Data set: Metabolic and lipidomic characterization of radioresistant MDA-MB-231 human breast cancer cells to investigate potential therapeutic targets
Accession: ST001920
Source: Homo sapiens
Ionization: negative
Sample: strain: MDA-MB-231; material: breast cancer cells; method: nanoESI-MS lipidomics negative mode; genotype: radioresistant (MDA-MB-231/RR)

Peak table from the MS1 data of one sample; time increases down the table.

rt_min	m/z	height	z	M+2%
1.01	552.9	3.2e3	-	-
1.01	576.0	4.8e3	-	-
1.01	588.2	4.7e3	-	-
1.01	639.3	3.2e3	-	-
1.01	863.8	3.1e3	1	-
1.01	654.2	3.1e3	-	-
1.01	1014.3	3.0e3	-	-
1.01	832.2	2.9e3	-	-
1.01	556.9	5.4e3	-	-
1.01	616.4	5.3e3	-	-
1.01	556.3	3.5e3	-	-
1.01	591.3	3.3e3	-	-
1.01	577.9	7.1e3	-	-
1.01	758.2	4.1e3	-	-
1.01	863.5	3.7e3	1	-
1.02	588.1	5.4e3	-	-
1.02	886.5	5.2e3	-	-
1.02	748.7	4.8e3	-	-
1.02	510.2	3.5e3	-	-
1.02	718.5	6.6e3	-	-
1.02	748.5	5.9e3	-	-
1.02	1040.7	4.1e3	-	-
1.02	819.4	3.6e3	-	-
1.02	762.5	3.2e3	-	-
1.02	550.1	5.7e3	-	-
1.02	640.9	3.9e3	-	-
1.02	775.5	3.8e3	-	-
1.02	776.6	3.3e3	-	-
1.02	601.1	3.2e3	1	-
1.02	539.2	7.2e3	-	-
1.02	535.6	6.2e3	-	-
1.02	551.3	3.4e3	-	-
1.02	721.6	3.2e3	-	-
1.02	784.1	5.6e3	-	-
1.03	578.3	6.5e3	-	-
1.03	592.1	5.3e3	-	-
1.03	885.2	4.7e3	-	-
1.03	540.1	4.3e3	-	-
1.03	722.6	3.5e3	1	-
1.03	617.3	3.2e3	-	-
